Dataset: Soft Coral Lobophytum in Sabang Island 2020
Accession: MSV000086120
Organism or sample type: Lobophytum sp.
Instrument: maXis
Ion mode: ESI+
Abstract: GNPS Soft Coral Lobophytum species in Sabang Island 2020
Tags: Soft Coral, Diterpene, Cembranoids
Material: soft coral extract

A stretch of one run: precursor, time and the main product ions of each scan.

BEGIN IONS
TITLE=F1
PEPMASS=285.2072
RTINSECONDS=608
105.0379 52
107.0533 42
119.0553 65
121.0730 29
131.0561 44
133.0729 41
143.0582 32
145.0737 41
147.0898 36
157.0752 42
159.0907 100
169.0771 41
171.0940 33
173.1086 47
185.1117 33
211.1287 28
267.1961 34
285.2051 44
END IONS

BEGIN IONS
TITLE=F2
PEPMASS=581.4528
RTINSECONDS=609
93.0360 4
105.0380 3
107.0535 17
119.0549 3
121.0707 3
133.0727 5
145.0751 4
147.0902 5
157.0744 3
159.0919 7
173.1078 4
211.1283 4
267.1952 5
325.2021 100
326.2053 24
327.2159 4
579.4369 15
581.4518 58
END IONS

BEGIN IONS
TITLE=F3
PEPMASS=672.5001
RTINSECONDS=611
218.1326 2
352.2515 18
353.2543 6
355.2130 2
415.2378 2
416.2524 100
417.2555 28
418.2536 8
608.4979 1
610.5189 5
611.4652 1
611.5212 3
669.4758 2
669.5198 2
669.5776 1
670.5659 1
672.4990 9
END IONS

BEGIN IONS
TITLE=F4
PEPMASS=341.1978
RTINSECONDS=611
95.0154 6
135.0838 7
149.1062 7
161.0718 5
161.1066 5
298.2623 5
339.1812 12
341.1978 100
END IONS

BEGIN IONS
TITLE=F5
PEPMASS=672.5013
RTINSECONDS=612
218.1328 3
352.2513 23
353.2568 6
416.2529 100
417.2560 26
418.2518 6
419.2546 2
608.4987 2
610.5165 2
611.4665 1
669.4836 2
669.5654 1
670.5496 1
672.5021 9
END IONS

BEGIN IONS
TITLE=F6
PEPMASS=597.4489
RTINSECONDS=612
159.0897 2
219.0409 3
308.1962 2
309.2067 6
310.2112 5
339.1814 5
339.2169 3
341.1981 6
342.2020 2
343.2140 4
369.2305 3
499.3743 7
537.4250 4
539.4440 2
581.4199 5
594.4554 4
595.4383 62
597.4484 100
END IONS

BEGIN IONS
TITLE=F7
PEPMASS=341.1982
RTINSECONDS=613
93.0354 6
133.0727 8
147.0896 5
157.0754 4
161.0740 4
171.0930 4
182.1662 5
183.0974 6
187.1257 5
339.1838 17
341.1977 100
END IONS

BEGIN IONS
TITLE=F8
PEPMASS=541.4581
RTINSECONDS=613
109.0679 10
121.0720 10
147.0908 16
149.0713 13
159.0918 12
163.0880 11
165.0667 100
166.0700 11
173.1066 10
177.0682 14
191.0839 16
203.0853 20
205.1016 15
231.1192 17
262.2388 17
263.2404 27
264.2453 16
287.1888 19
END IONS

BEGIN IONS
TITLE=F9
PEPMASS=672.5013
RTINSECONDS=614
150.0629 2
218.1318 5
352.2516 34
353.2538 8
354.2650 1
355.2155 2
401.2293 1
416.2521 100
417.2559 25
418.2531 8
608.5023 11
609.5028 5
610.5103 1
611.4651 1
669.4792 1
669.5361 3
670.5109 2
672.5012 43
END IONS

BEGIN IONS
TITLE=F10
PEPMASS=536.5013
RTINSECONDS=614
81.0343 1
94.0311 3
119.0551 1
121.0707 1
133.0717 1
245.2099 2
250.2370 8
251.2401 2
256.2471 3
262.2375 100
263.2407 21
264.2430 3
280.2486 16
281.2532 4
518.4909 3
519.4927 1
END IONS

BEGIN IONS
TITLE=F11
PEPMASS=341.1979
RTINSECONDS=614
107.0524 8
159.0965 5
339.1850 30
341.1983 100
END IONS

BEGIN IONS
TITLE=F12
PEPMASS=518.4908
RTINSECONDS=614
93.0350 1
94.0326 5
119.0576 3
122.0678 2
133.0725 2
135.0881 2
161.1084 1
250.2382 9
256.2460 4
257.2518 1
262.2373 100
263.2400 21
280.2502 21
281.2544 5
500.4835 3
502.4948 2
515.3435 2
518.4860 3
END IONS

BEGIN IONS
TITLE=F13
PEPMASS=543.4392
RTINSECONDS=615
133.0731 12
135.0879 11
149.0691 11
163.0875 13
165.0666 100
166.0715 9
171.0936 9
175.0889 10
189.1033 12
191.0836 18
203.0850 19
203.1203 10
205.1022 26
217.1039 12
231.1192 11
287.1866 22
541.4220 10
543.4354 15
END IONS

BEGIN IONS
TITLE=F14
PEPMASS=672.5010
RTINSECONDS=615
150.0625 2
218.1327 5
219.1415 1
284.1826 2
352.2508 37
353.2547 9
354.2611 2
355.2123 1
401.2320 2
416.2519 100
417.2558 23
418.2522 6
608.5016 13
609.5040 6
610.5068 2
669.5042 1
670.5546 2
672.5001 51
END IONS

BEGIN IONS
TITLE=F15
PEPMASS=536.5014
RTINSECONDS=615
94.0315 2
107.0540 2
119.0544 1
121.0706 2
133.0732 2
147.0893 1
245.2085 1
250.2359 8
251.2404 2
256.2459 5
262.2376 100
263.2411 21
264.2459 2
280.2485 18
281.2529 4
282.2637 3
518.4879 3
519.4976 2
END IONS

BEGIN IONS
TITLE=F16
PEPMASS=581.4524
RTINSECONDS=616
107.0534 4
119.0565 2
145.0761 3
147.0899 2
159.0913 4
187.1247 2
211.1256 2
267.1956 2
321.1711 3
322.1717 3
323.1857 15
324.1894 3
325.2029 25
326.2060 9
327.2183 12
578.4263 29
579.4361 100
581.4526 100
END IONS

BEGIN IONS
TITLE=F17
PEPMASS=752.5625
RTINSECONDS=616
93.0362 6
121.0705 5
203.1579 8
269.2124 6
294.3013 12
307.2878 16
330.2668 7
361.2644 100
362.2674 26
392.2837 19
482.3264 5
497.3056 7
499.3708 14
581.4528 5
611.5390 11
626.5472 9
749.5573 8
750.5703 20
END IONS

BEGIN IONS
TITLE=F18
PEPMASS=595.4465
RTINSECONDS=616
145.0731 6
227.1206 6
308.1957 8
309.2062 53
310.2094 16
314.2349 8
339.1791 14
339.2186 11
340.1842 5
341.1965 30
342.1981 5
343.2148 9
537.4285 6
579.4361 17
592.4058 6
592.6745 8
593.4430 16
595.4423 100
END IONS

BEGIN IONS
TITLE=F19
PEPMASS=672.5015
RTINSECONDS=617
136.0459 1
150.0619 2
218.1322 9
219.1384 2
284.1829 3
352.2516 44
353.2536 11
354.2633 3
401.2260 2
416.2527 78
417.2559 18
418.2535 6
608.5018 27
609.5070 12
610.5106 2
669.5309 2
670.5388 2
672.5009 100
END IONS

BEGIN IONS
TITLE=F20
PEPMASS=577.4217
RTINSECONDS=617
95.0510 1
107.0522 1
135.0902 1
159.0941 1
173.1093 1
301.2073 1
321.1699 11
322.1742 2
323.1853 5
324.1949 1
325.2020 5
339.1832 3
340.1868 1
563.4399 1
574.4550 1
575.4160 2
575.4637 2
577.4213 100
END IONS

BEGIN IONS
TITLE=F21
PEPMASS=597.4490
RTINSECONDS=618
107.0552 5
119.0564 4
271.1525 5
299.1852 5
309.2058 22
310.2120 5
325.2000 8
339.1808 12
339.2127 5
341.1974 42
342.2016 9
343.2130 8
537.4164 4
579.4344 20
580.4449 6
594.4554 4
595.4366 54
597.4485 100
END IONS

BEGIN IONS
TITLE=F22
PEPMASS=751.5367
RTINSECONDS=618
95.0523 1
121.0717 1
129.0260 1
203.1594 2
269.2116 1
294.3021 2
307.2870 3
313.2596 2
361.2639 21
362.2676 4
392.2838 5
393.2924 1
495.2873 8
496.2914 1
497.3050 15
498.3083 4
611.5406 2
751.5364 100
END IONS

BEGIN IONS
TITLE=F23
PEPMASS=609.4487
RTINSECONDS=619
133.0721 1
309.2010 1
341.1978 2
353.1990 22
354.2021 5
355.2108 1
356.2157 1
607.4618 1
609.4484 100
END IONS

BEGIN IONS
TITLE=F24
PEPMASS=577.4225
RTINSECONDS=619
133.0724 5
145.0748 8
149.0682 8
185.1094 6
196.0747 9
227.1595 4
294.2267 6
301.2061 5
321.1702 29
322.1757 9
323.1857 46
324.1890 17
325.2025 31
339.1789 7
574.4507 10
575.4141 20
575.4603 14
577.4216 100
END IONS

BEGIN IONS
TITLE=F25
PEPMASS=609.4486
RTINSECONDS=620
353.1987 20
354.2021 5
355.2099 1
607.4664 1
609.4486 100
END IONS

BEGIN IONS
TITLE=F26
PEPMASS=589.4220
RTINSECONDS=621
149.0700 1
197.1142 1
247.1505 1
271.1856 1
306.1845 1
321.1705 1
329.2359 1
330.2406 2
331.2160 1
331.2473 1
333.2265 1
337.1745 1
355.1724 1
527.4108 1
586.4859 12
587.4915 8
587.5465 6
589.4218 100
END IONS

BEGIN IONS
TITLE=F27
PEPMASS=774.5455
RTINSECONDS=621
120.9360 29
145.9721 16
163.9841 65
184.0526 14
307.2877 18
445.2668 6
463.2159 21
464.2179 7
611.5392 11
612.5448 7
633.5255 40
634.5291 16
731.4993 88
732.5042 50
733.5059 8
771.5648 8
772.5765 32
774.5473 100
END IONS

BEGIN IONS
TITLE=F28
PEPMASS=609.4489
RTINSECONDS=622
353.1989 21
354.2023 5
355.2097 1
609.4489 100
END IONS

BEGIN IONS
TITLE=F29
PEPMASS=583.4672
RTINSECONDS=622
93.0364 1
107.0536 2
121.0726 2
135.0880 2
147.0898 2
159.0919 1
299.1870 2
324.1894 1
325.2028 22
326.2066 5
327.2179 15
328.2213 5
329.2342 3
580.4383 8
580.6347 2
581.4529 84
581.6403 1
583.4662 100
END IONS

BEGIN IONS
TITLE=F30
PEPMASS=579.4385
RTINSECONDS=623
95.0513 6
107.0543 11
131.0557 5
145.0761 8
147.0890 5
151.0858 6
276.2184 5
294.2312 7
321.1724 21
323.1860 25
324.1900 7
325.2023 97
326.2057 23
327.2166 25
576.4217 9
576.4645 9
577.4210 60
579.4366 100
END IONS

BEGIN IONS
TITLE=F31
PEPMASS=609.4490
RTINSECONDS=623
119.0547 1
133.0720 1
143.0582 1
145.0742 1
159.0918 1
171.0924 1
197.1118 1
199.1289 1
225.1440 1
253.1781 1
271.1900 1
353.1986 27
354.2029 7
355.2084 1
549.4267 4
550.4306 1
607.4690 2
609.4489 100
END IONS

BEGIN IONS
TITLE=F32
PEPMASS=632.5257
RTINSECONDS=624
133.0725 11
135.0889 9
157.0751 6
171.0968 8
183.0951 7
197.1129 8
211.1262 8
225.1435 9
253.1792 11
265.1621 8
271.1916 10
327.2180 89
328.2207 27
349.2614 8
569.4789 8
629.4761 100
630.4786 66
632.5202 12
END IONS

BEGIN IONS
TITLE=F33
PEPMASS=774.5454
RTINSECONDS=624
120.9363 31
163.9837 74
184.0523 8
307.2870 29
445.2622 10
463.2152 22
464.2190 9
611.5403 12
612.5392 7
633.5224 41
634.5272 16
651.5309 8
731.5004 98
732.5046 61
733.5052 13
771.6145 10
772.5776 33
774.5445 100
END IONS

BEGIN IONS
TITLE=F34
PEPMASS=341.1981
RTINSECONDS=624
109.0345 5
185.1077 6
209.1240 6
339.1851 43
341.1984 100
END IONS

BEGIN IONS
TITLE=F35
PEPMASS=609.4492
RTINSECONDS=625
119.0555 2
121.0715 1
133.0730 3
145.0748 2
147.0902 2
157.0754 2
159.0918 3
171.0926 2
183.0954 2
185.1102 2
197.1112 2
199.1269 2
211.1273 2
225.1451 3
253.1790 3
353.1988 29
354.2018 8
609.4482 100
END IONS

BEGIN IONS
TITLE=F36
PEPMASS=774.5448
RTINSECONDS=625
120.9358 35
145.9703 9
163.9848 61
176.9693 6
184.0508 9
307.2863 20
445.2635 8
463.2186 28
611.5440 10
633.5206 34
634.5226 18
651.5292 12
731.5020 100
732.5052 46
733.5054 12
771.6294 15
772.5749 48
774.5421 82
END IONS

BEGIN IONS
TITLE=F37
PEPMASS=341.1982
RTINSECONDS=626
107.0524 5
109.0693 6
143.0569 6
159.0861 5
161.0729 5
171.0941 8
174.9680 6
279.1044 6
339.1483 6
339.1804 19
341.2006 100
END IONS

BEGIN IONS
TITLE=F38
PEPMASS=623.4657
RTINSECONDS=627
147.0906 2
307.1903 2
365.1992 1
366.2301 2
367.2162 5
368.2176 2
369.2322 3
455.9805 2
475.9871 2
477.9860 4
540.0038 8
558.0127 3
563.4417 14
564.4460 6
565.4553 2
567.4723 1
621.4510 3
623.4647 100
END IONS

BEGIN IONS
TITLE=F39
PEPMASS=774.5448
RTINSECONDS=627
104.0745 18
120.9360 27
132.0738 10
163.9839 57
184.0508 27
307.2860 24
463.2174 15
611.5423 8
612.5475 6
633.5245 25
634.5258 15
731.5009 89
732.5068 35
733.5099 13
771.5745 11
771.6206 16
772.5762 100
774.5468 77
END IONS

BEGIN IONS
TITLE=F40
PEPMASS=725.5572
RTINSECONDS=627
104.0752 4
132.0726 2
178.0822 1
337.2634 1
422.3035 2
441.2880 1
469.3084 35
470.3125 11
471.3201 2
593.5095 1
662.5516 2
665.5345 1
667.5413 1
685.4319 1
722.5595 22
722.6406 1
723.5620 14
725.5573 100
END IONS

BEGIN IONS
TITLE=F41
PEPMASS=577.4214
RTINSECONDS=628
321.1701 1
323.1873 1
325.2032 1
575.4149 1
575.4579 1
577.4208 100
END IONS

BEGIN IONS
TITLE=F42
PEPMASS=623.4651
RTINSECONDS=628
311.2100 3
331.9428 3
366.2287 4
367.2151 15
368.2174 4
369.2306 7
393.9630 4
413.9712 4
455.9788 4
475.9857 4
477.9862 8
540.0033 22
558.0183 6
563.4383 13
564.4464 6
620.5327 3
621.4489 8
623.4631 100
END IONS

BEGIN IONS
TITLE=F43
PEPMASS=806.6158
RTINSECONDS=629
803.6146 1
806.6150 100
END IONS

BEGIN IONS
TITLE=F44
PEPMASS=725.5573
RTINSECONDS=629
104.0747 12
123.0873 2
132.0726 6
133.0726 3
135.0898 3
228.1259 3
240.1233 5
308.1913 2
364.2569 8
422.2979 2
441.2889 9
469.3087 35
470.3116 6
662.5509 8
663.5471 3
722.5578 45
723.5593 27
725.5568 100
END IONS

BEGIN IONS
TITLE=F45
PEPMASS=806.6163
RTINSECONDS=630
496.3193 1
738.5688 1
806.6152 100
END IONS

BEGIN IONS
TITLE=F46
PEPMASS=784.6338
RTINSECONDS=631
247.2245 4
259.2256 19
260.2289 4
276.2536 100
277.2566 27
294.2661 13
328.3103 21
329.3116 5
424.3698 13
425.3753 5
586.5543 36
587.5580 15
588.5677 10
589.5725 4
604.5641 19
605.5687 10
766.6215 13
767.6257 8
END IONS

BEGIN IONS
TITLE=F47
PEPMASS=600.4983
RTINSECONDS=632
119.0547 17
133.0735 17
145.0739 17
147.0903 23
159.0923 16
163.0508 100
164.0530 16
173.1105 16
177.0679 57
191.0860 17
197.1117 17
225.1473 20
253.1780 38
281.1765 40
299.1879 42
343.2129 20
597.4832 38
598.4838 37
END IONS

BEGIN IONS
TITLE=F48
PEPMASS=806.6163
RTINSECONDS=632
358.2951 1
482.3276 1
496.3251 1
499.3338 1
614.5490 1
615.5502 1
738.5692 7
739.5748 3
740.5737 1
803.6210 1
804.5917 1
804.6328 1
806.6166 100
END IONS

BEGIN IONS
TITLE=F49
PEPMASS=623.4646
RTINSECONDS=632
307.1922 3
367.2156 27
368.2175 6
369.2292 3
393.9613 5
413.9675 4
415.9682 3
455.9807 4
475.9878 4
477.9833 8
540.0034 18
558.0145 8
563.4388 7
564.4488 3
565.4559 3
620.5280 3
621.4490 6
623.4648 100
END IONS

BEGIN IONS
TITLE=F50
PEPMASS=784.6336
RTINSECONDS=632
259.2264 14
276.2547 100
277.2551 21
294.2651 11
328.3082 11
375.2415 6
406.3586 8
424.3695 14
425.3752 7
586.5571 26
587.5641 10
588.5723 7
604.5673 17
605.5668 8
613.4637 11
766.6249 7
767.6323 6
784.6338 7
END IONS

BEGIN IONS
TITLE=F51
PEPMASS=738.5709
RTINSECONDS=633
146.9818 1
184.0504 1
358.2980 21
359.3025 6
360.3085 3
407.2736 3
408.2851 4
482.3220 30
483.3250 7
484.3267 3
614.5488 32
615.5522 14
616.5568 4
663.5265 4
664.5306 3
665.5325 2
735.5571 1
738.5699 100
END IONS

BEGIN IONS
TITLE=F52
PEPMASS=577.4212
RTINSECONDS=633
159.0933 1
175.0952 1
183.0963 1
185.1115 1
276.2173 1
294.2318 2
300.3111 1
320.2477 1
321.1702 1
323.1867 3
325.2039 8
326.2081 1
537.4525 1
574.4489 1
574.4830 1
575.4096 2
575.4541 2
577.4222 100
END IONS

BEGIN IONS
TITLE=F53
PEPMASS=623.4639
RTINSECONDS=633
84.9933 4
147.0898 4
331.9447 4
367.2146 28
368.2181 6
371.2408 4
393.9621 6
455.9808 7
475.9887 5
477.9829 9
540.0035 22
558.0151 7
560.5001 4
563.4420 6
565.4520 6
620.5259 5
621.4484 7
623.4639 100
END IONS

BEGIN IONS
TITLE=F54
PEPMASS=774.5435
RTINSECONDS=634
104.0749 9
120.9349 28
145.9723 8
163.9839 79
184.0485 9
307.2873 27
414.2695 9
445.2614 10
463.2161 29
611.5333 14
633.5214 42
634.5302 20
731.5007 100
732.5050 54
733.5080 12
771.5946 10
772.5773 60
774.5454 100
END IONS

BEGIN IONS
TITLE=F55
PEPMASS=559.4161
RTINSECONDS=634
107.0556 12
109.0723 11
147.0900 9
157.0766 8
159.0938 14
211.1278 7
266.2677 6
267.1939 6
301.1954 11
303.1797 100
303.2223 7
304.1826 26
305.1917 6
307.1907 6
538.5140 6
556.5311 10
557.4478 46
557.5073 7
END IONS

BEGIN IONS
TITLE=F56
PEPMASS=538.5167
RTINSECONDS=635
252.2518 10
253.2564 3
256.2476 2
264.2530 100
265.2564 20
266.2615 2
282.2653 14
283.2670 3
520.5046 3
536.6119 4
END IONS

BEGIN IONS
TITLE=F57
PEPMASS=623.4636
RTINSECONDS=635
99.0114 2
307.1891 3
331.9412 2
353.1987 2
367.2143 12
368.2175 2
393.9599 3
415.9660 3
455.9841 2
475.9872 3
477.9842 5
540.0019 17
558.0106 3
560.4999 9
563.4432 4
565.4561 4
621.4485 5
623.4634 100
END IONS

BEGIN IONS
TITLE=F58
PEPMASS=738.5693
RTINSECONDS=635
136.0443 2
184.0509 3
315.1834 4
358.2974 13
359.3039 5
360.3171 3
361.2596 4
482.3208 20
483.3241 6
614.5473 36
615.5515 13
616.5540 3
663.5274 6
664.5377 6
665.5362 2
735.5173 3
736.5823 4
738.5696 100
END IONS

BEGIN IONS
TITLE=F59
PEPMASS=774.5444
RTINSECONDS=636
104.0754 10
120.9359 25
145.9716 12
163.9832 54
184.0502 6
307.2852 22
445.2575 6
463.2143 24
611.5502 7
612.5444 7
633.5176 34
634.5257 15
731.4995 92
732.5021 42
733.5114 13
771.5837 15
772.5763 46
774.5450 100
END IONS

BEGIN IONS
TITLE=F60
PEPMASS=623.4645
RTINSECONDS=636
99.0108 4
307.1896 4
309.2078 3
353.1981 4
367.2145 11
369.2310 6
393.9605 5
413.9723 4
455.9846 4
475.9890 4
477.9848 11
540.0038 24
558.0149 8
560.4969 7
565.4568 6
620.5344 5
621.4479 11
623.4645 100
END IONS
